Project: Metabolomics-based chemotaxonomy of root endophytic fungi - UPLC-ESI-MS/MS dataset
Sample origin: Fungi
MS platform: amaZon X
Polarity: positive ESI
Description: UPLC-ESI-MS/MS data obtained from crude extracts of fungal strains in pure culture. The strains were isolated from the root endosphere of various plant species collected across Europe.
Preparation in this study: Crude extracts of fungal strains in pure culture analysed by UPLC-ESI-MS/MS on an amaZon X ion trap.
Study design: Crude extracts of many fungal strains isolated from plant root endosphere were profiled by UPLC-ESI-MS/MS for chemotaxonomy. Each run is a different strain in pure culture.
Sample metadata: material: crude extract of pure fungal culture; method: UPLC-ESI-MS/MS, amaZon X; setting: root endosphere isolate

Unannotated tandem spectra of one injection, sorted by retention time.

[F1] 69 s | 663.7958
495.151; I=22
495.592; I=4
496.069; I=10
496.333; I=4
551.242; I=84
552.171; I=25
556.586; I=5
607.301; I=100
608.335; I=34
646.022; I=4

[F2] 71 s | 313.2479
109.121; I=100
123.067; I=99
137.095; I=42
138.146; I=8
151.147; I=11
239.178; I=12
257.201; I=10
258.116; I=42
273.201; I=33
283.243; I=15

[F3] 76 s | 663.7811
495.106; I=29
496.198; I=21
550.165; I=2
551.216; I=70
552.241; I=28
607.320; I=100
607.722; I=4
608.367; I=35
645.938; I=3
647.553; I=3

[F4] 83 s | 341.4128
110.935; I=61
124.964; I=63
134.897; I=44
138.937; I=100
193.178; I=31
249.084; I=34
265.147; I=54
269.022; I=38
312.046; I=41
320.959; I=51

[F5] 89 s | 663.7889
415.959; I=3
495.081; I=22
495.774; I=3
496.160; I=22
551.220; I=100
552.200; I=29
601.489; I=4
606.882; I=5
607.277; I=73
608.271; I=22

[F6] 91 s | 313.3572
109.053; I=48
117.077; I=70
123.053; I=39
137.053; I=36
201.897; I=43
221.116; I=74
239.965; I=94
240.118; I=100
275.021; I=55
285.834; I=63

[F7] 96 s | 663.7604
438.935; I=6
495.061; I=33
496.161; I=15
551.196; I=99
552.262; I=29
607.297; I=100
607.714; I=7
608.287; I=36
639.875; I=6
647.208; I=6

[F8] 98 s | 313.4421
101.038; I=100
109.085; I=59
123.141; I=78
134.865; I=38
137.115; I=52
221.147; I=49
240.083; I=72
257.053; I=61
258.115; I=85
296.241; I=56

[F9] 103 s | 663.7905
421.053; I=8
495.208; I=35
496.119; I=13
551.193; I=95
552.248; I=40
599.145; I=6
606.834; I=6
607.325; I=100
608.334; I=46
643.824; I=7

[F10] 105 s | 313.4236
106.924; I=19
108.896; I=38
111.104; I=98
125.115; I=77
227.020; I=35
257.178; I=61
292.917; I=7
295.897; I=100
296.217; I=44

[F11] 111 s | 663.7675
495.088; I=19
495.244; I=8
496.147; I=21
551.211; I=93
551.812; I=5
552.264; I=28
607.293; I=100
607.511; I=8
608.320; I=41
643.338; I=5

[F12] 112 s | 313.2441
109.062; I=100
110.926; I=12
122.990; I=26
226.084; I=45
239.928; I=48
252.729; I=39
257.154; I=46
257.304; I=21
292.990; I=30
296.021; I=36

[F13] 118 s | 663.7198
409.897; I=3
495.062; I=28
496.103; I=13
502.022; I=4
551.221; I=94
551.896; I=6
552.169; I=34
607.350; I=100
608.310; I=21
644.080; I=4

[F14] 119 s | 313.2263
103.115; I=5
109.100; I=82
134.959; I=8
237.108; I=100
239.056; I=11
240.177; I=13
257.056; I=14
278.991; I=11
295.799; I=4
296.209; I=11

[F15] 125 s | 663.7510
495.132; I=43
496.129; I=12
550.806; I=8
551.177; I=94
552.148; I=26
607.319; I=100
608.364; I=20
617.678; I=7
630.054; I=7
644.772; I=8

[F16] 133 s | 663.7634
334.000; I=4
495.110; I=35
496.108; I=20
551.205; I=70
551.616; I=6
551.907; I=4
552.259; I=22
607.296; I=100
608.215; I=28
608.412; I=11

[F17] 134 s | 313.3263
102.994; I=76
108.955; I=7
137.119; I=100
187.084; I=25
215.085; I=49
238.989; I=13
239.897; I=74
256.172; I=8
257.065; I=96

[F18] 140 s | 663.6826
439.928; I=5
495.165; I=48
496.049; I=20
551.184; I=98
552.188; I=43
564.201; I=4
607.304; I=100
608.311; I=43
634.028; I=4
653.647; I=4

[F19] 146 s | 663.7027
331.963; I=5
354.006; I=6
495.092; I=22
496.137; I=15
551.203; I=75
552.193; I=22
602.862; I=4
607.321; I=100
608.270; I=37
644.147; I=5

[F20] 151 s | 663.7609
495.110; I=30
496.217; I=9
550.635; I=6
551.194; I=86
551.404; I=14
551.972; I=6
552.228; I=19
607.285; I=100
608.334; I=27
630.679; I=6

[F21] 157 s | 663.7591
333.918; I=5
495.086; I=21
496.084; I=16
549.189; I=7
551.231; I=100
552.244; I=29
607.315; I=94
607.725; I=4
608.326; I=22
652.866; I=4

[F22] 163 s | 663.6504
495.128; I=33
496.110; I=16
551.193; I=92
552.205; I=39
607.291; I=100
608.223; I=29
608.355; I=5
615.258; I=6
623.334; I=4
652.053; I=5

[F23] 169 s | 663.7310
495.106; I=35
496.129; I=16
551.173; I=100
552.223; I=30
601.273; I=8
607.295; I=87
607.380; I=13
607.707; I=8
608.391; I=23
625.146; I=8

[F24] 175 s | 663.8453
495.121; I=27
496.074; I=18
496.285; I=13
551.225; I=100
552.258; I=43
606.916; I=7
607.270; I=77
607.536; I=9
607.715; I=6
608.282; I=28

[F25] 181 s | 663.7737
333.861; I=4
495.139; I=29
496.111; I=28
541.991; I=4
551.213; I=84
552.216; I=24
606.635; I=4
607.268; I=100
608.348; I=25
643.959; I=4

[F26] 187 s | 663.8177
452.991; I=4
495.157; I=20
496.159; I=12
549.118; I=7
551.217; I=80
552.265; I=20
607.295; I=100
608.352; I=27
644.804; I=5
647.334; I=4

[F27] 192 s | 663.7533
495.065; I=18
496.104; I=23
550.937; I=10
551.220; I=83
552.186; I=34
607.323; I=100
607.995; I=6
608.349; I=25
645.869; I=5
653.243; I=6

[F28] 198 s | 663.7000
443.679; I=5
495.156; I=27
496.021; I=10
496.220; I=6
503.178; I=6
551.202; I=85
552.211; I=36
607.323; I=100
607.537; I=7
608.281; I=17

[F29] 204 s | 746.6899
225.904; I=8
643.428; I=7
682.320; I=100
683.328; I=36
684.330; I=15
698.741; I=7
725.649; I=8
726.990; I=7
728.688; I=7
740.460; I=7

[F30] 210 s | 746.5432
610.487; I=67
643.928; I=66
645.803; I=61
682.230; I=100
683.554; I=56
696.928; I=55
698.185; I=81
702.522; I=48
726.233; I=59
736.991; I=56
